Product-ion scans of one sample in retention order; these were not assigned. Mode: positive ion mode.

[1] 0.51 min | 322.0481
308.032 100
322.048 81
278.022 25

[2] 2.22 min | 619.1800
355.098 100
487.140 82
227.024 19
619.182 16
359.066 4
589.705 4
507.167 3
70.878 3
397.651 3
198.173 3

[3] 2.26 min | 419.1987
249.107 100
205.081 31
237.107 12
161.055 5

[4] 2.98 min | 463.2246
249.107 100
205.081 18
237.107 10

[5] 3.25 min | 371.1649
185.054 100
247.091 79
261.107 23
309.127 12
217.081 4

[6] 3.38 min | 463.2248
337.159 100
325.159 16
293.133 13
161.055 5

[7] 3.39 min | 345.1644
153.088 100
165.088 83
195.099 69
181.083 37
177.088 24
193.083 12
207.099 9
345.164 5
183.099 4

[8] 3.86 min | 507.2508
337.159 100
249.107 25
325.159 23
293.133 21
205.081 15
193.081 5
161.055 4
281.133 4

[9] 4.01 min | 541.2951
207.099 100
177.088 84
283.151 35
195.099 20
165.088 13
253.140 5

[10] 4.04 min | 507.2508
337.159 100
369.186 54
249.107 11
161.055 8

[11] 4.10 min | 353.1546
291.117 100
321.128 13
261.107 10
353.154 9

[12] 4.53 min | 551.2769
293.133 100
337.159 65
249.107 63
261.107 40
281.133 34
131.060 10
381.040 10
539.069 10
389.872 10
459.068 9
85.118 9
316.804 9
337.275 9
108.969 9
337.710 9
58.989 9
170.038 8
448.751 8
474.290 8
220.256 8
250.140 8
405.213 8
412.975 8
101.067 8
196.245 8
91.927 7
340.733 7
133.848 7
139.067 7
171.009 7

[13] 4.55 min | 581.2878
249.107 100
293.133 96
261.107 74
281.133 51
337.159 37
519.251 17
323.143 16
212.248 6
205.080 6
217.081 6
314.102 6
549.135 5
380.694 5
325.159 5
178.172 5
151.020 5
113.125 5
368.344 5
173.055 5
179.147 5
62.966 4
119.839 4
358.884 4
556.612 4
437.335 4
63.920 4
292.202 4
184.163 4
304.731 4
343.892 4
227.260 4
321.751 4
162.847 4
334.149 4
346.028 4
195.961 4

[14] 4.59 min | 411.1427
280.069 100
411.143 81
151.012 14
264.074 6
322.978 4
236.080 4
352.368 4
384.823 3
194.916 3
380.059 3
187.199 3

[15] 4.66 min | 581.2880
249.107 100
337.159 88
367.170 73
293.133 47
205.081 32
519.251 24
355.170 19
261.107 12
325.159 11
487.225 10
237.107 10
323.143 9
217.081 9
455.369 7
516.857 6
436.051 6
348.083 6
303.906 6
365.205 5
173.055 5
209.767 5
378.381 5
235.744 5
174.939 5
65.953 5
55.081 5
168.201 5
158.152 5
145.100 5
301.828 5
268.004 5
117.135 5
73.089 5
451.735 5
191.238 5

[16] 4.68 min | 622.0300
622.029 100
445.254 13
489.940 12
455.987 11
384.010 10
281.183 10
577.872 10
191.959 10
300.715 9
213.951 9
238.012 9
269.153 9
181.117 9
165.968 9
411.179 9
236.128 9
426.716 9
170.103 9
597.461 9
267.214 9
367.347 9
354.715 9
444.951 8
379.306 8
112.905 8
191.086 8
326.249 8
160.136 8
127.035 8
115.942 8

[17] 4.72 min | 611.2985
337.159 100
249.107 71
367.170 64
293.133 43
261.107 36
519.251 31
325.159 21
205.081 20
487.224 14
217.081 11
237.107 11
369.185 9
355.169 8
173.054 5
279.117 4

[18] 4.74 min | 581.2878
337.159 100
367.170 61
249.107 38
205.081 17
293.133 16
399.197 15
369.186 14
519.251 12
325.159 10
217.081 8
261.107 5
173.055 4
339.176 3
487.225 3
547.808 3

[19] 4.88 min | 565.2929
351.175 100
337.159 96
249.107 70
293.133 44
263.122 37
205.081 30
339.175 29
383.201 26
307.148 11
325.159 10
565.294 10
298.745 8
405.745 8
522.153 8
480.951 8
357.997 7
400.201 7
136.835 7
152.859 7
277.102 7
184.137 7
477.021 6
342.329 6
342.081 6
154.852 6
445.221 6
169.153 6
277.048 6
149.889 6
255.041 6
302.161 6
159.801 6
184.161 6
102.992 6
292.947 6
105.852 6

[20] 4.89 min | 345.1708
345.171 100
281.172 16
177.088 11
153.088 6
195.099 4
169.047 4
207.099 3
165.088 3
262.128 3
112.889 3
163.073 3
110.034 2
245.964 2
258.817 2
131.059 2
298.159 2
228.012 2
201.910 2
76.922 2
188.226 2
118.961 2
217.199 2
257.135 2
74.913 2
67.077 2
52.950 2

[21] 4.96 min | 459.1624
397.181 100
291.047 29
459.163 28
367.171 9
305.133 6
177.089 3
207.099 3

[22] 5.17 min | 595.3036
337.160 100
249.107 36
369.186 35
293.133 5

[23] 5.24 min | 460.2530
460.253 100
165.088 46
195.099 33
292.051 22
291.047 21
328.202 6
318.179 5
202.086 2
81.070 2
137.069 2
130.065 1
441.928 1
174.092 1

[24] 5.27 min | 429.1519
367.170 100
429.152 52
275.052 19
337.159 7
406.360 4
97.062 4
265.104 4
199.003 4
322.904 4
263.905 4
292.825 4
281.892 4
416.369 3
195.969 3
174.078 3
322.262 3
160.000 3
113.869 3
310.990 3
216.988 3
98.884 3
290.919 3
263.991 3
249.184 3
76.881 3
149.074 3

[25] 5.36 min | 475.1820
307.043 100
307.079 18
265.141 17
207.100 17
69.070 13
475.183 13
251.125 11
221.115 11
472.434 9
321.802 9
186.201 9
453.762 9
169.046 9
380.973 9
309.697 9
407.427 9
235.300 9
349.752 9
255.058 9
444.185 8
155.002 8
275.053 8
315.167 8
292.098 8
349.925 8
109.916 8
133.889 8
289.798 8
168.968 8
269.850 8
206.858 8
209.116 8
128.947 8
314.010 8
252.203 8
71.982 8

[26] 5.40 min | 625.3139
249.107 100
337.159 61
217.081 28
367.171 23
369.186 21
261.107 20
563.278 16
293.133 8
399.197 8
531.252 6
207.099 4
307.149 3

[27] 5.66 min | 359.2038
177.089 100
207.099 20

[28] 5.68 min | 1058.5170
1040.508 100
552.244 21
1058.518 19
483.259 7
838.408 5
566.119 4
904.700 4
900.814 4
985.434 4
258.737 4
377.782 4
732.660 4
160.172 4
922.798 4
916.409 4
708.127 4
427.776 4
78.084 4
134.975 4
482.049 4
174.227 4
606.754 4
293.178 4
114.999 4
456.655 4
109.008 3
314.658 3
634.386 3
791.050 3
107.992 3
117.944 3
158.886 3
807.395 3
645.894 3
135.909 3
116.949 3

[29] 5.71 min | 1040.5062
1040.509 100
91.928 22
611.318 15
552.244 12
386.686 10
600.593 10
942.888 10
601.035 9
810.785 9
919.764 9
722.581 9
732.865 9
928.522 9
656.949 9
483.258 9
110.851 8
806.227 8
476.505 8
799.005 8
718.120 8
632.825 8
716.314 8
463.134 8
866.205 8
884.679 8
939.357 8
295.271 8
446.181 7
286.199 7
360.268 7
737.603 7
414.663 7
545.634 7
353.652 7
551.879 7
632.272 7

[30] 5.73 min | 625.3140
337.160 100
293.133 73
325.160 41
249.107 41
217.082 26
261.107 23
563.278 21
369.187 16
531.252 6
605.589 5
346.691 5
156.080 5
336.117 5
403.139 5
297.817 4
281.134 4
276.976 4
326.382 4
236.233 4
523.021 4
428.856 4
471.108 4
368.222 4
316.830 4
467.875 4
207.236 4
597.834 4
425.797 4
369.793 4
241.748 4
441.346 4
252.180 4
67.979 4
254.166 4
516.962 4
528.940 4

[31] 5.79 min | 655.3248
337.160 100
325.160 61
293.133 60
261.107 50
217.081 33
249.107 31
563.278 25
369.186 11
281.133 9
531.252 7

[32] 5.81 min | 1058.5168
1040.508 100
1058.517 24
483.258 22
611.318 16
847.436 8
552.242 7
819.734 6
528.705 6
775.548 6
1033.459 6
1036.063 6
499.288 6
953.174 6
794.235 6
205.991 6
252.770 6
715.961 6
355.370 6
485.435 6
880.872 6
576.498 6
448.221 6
1031.507 6
523.767 5
484.213 5
225.833 5
233.842 5
143.894 5
642.574 5
786.454 5
501.022 5
199.124 5
100.032 5
128.855 5
200.193 5
354.761 5

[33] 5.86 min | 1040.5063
1040.509 100
552.244 20
483.258 15
838.409 15
611.318 13
350.144 5
847.436 4
469.206 4
424.185 4
578.162 3
848.380 3
991.968 3
452.180 3
943.256 3
514.572 3
285.028 3
960.145 3
365.248 3
401.179 3
519.052 3
304.163 3
79.973 3
365.937 3
748.367 3
387.338 3
732.415 3
376.967 3
618.811 3
775.160 3
623.607 3
720.024 3
671.141 3
116.134 3
573.382 3
245.296 3
347.999 3

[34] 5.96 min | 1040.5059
530.250 100
529.749 89
1040.510 53
530.752 45
428.699 35
429.200 23
521.737 17
315.152 15
420.195 13
483.259 13
521.235 11
361.664 11
552.244 11
611.318 10
521.244 10
520.743 10
420.186 10
838.409 9
307.141 8
197.129 8
306.147 8
407.694 7
429.702 7
361.172 6
528.741 4
361.674 4
424.185 4
370.669 4
419.693 4
411.181 4
847.436 4
390.677 4
323.142 3
362.166 3
427.691 3
168.066 3

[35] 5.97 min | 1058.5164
1040.510 100
838.410 21
1058.521 16
1048.689 6
851.307 5
977.441 5
483.259 5
473.903 5
775.530 5
552.244 5
752.958 5
568.865 5
562.483 5
625.844 4
370.197 4
700.714 4
119.845 4
571.488 4
564.171 4
309.079 4
595.406 4
137.998 4
534.554 4
159.799 4
249.088 4
110.123 4
416.513 4
285.184 4
502.522 4
140.094 4
536.612 4
245.227 4
493.670 4
523.972 4
122.133 4
500.148 4

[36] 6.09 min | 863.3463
443.169 100
275.053 14
91.928 14
279.121 6
272.969 4
794.191 4
246.888 4
582.355 4
770.181 4
596.246 4
296.324 4
236.038 4
435.160 4
608.715 4
581.759 4
481.415 4
318.347 4
705.901 4
852.459 4
332.991 4
515.756 3
611.720 3
326.701 3
459.935 3
440.816 3
518.126 3
181.797 3
256.160 3
444.866 3
755.666 3
268.217 3
321.831 3
328.708 3
282.256 3
301.767 3
211.956 3

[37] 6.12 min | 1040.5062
1040.510 100
611.319 15
424.185 14
552.244 13
748.366 8
483.260 8
838.410 7
350.145 6
267.107 6
778.021 5
965.394 5
639.587 5
469.206 5
494.890 5
193.917 5
465.248 5
247.889 5
865.600 5
131.896 4
855.816 4
452.900 4
454.124 4
784.453 4
346.803 4
701.867 4
607.527 4
683.687 4
941.200 4
171.866 4
801.941 4
546.266 4
588.745 4
939.904 4
316.340 4
239.121 4
571.972 4

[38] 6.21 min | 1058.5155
1040.509 100
838.408 26
1058.520 16
847.437 6
748.364 5
527.525 5
766.415 5
193.880 5
572.178 5
483.259 5
650.839 5
624.112 5
462.476 5
91.927 5
598.788 5
504.390 4
314.974 4
391.198 4
374.096 4
554.629 4
231.177 4
177.039 4
460.055 4
197.028 4
612.909 4
737.150 4
308.903 4
406.813 4
215.893 4
251.733 4
184.204 4
241.907 4
462.138 4
405.394 4
240.772 4
101.910 4

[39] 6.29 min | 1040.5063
1040.508 100
552.243 19
838.409 15
483.258 13
424.185 9
611.318 8
748.366 8
739.375 3
299.774 3
795.376 3
722.348 3
500.870 3
446.014 3
376.305 3
554.988 3
606.797 3
744.557 3
572.738 3
296.868 3
350.144 3
661.755 3
270.961 3
470.203 3
677.546 3
826.527 3
402.297 3
96.920 3
370.392 3
269.726 3
278.025 3
368.883 3
174.977 3
469.205 3
579.659 3
485.964 2
281.082 2

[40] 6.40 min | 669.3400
293.133 100
337.160 52
369.186 24
177.089 14
163.073 13
217.081 12
263.123 9
249.107 8
261.107 8
207.099 7
607.305 6

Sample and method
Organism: Methylobacter tundripaludum
Mass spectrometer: Q-Exactive
Preparation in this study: Q-Exactive LC-MS/MS with collision energy 15 or stepped; HPLC fractions of extract re-analysed.
Run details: genotype: wild type
Title: Methylobacter Natural Product Discovery
Keywords: Natural Products, Mass spectrometry, MS/MS, Discovery
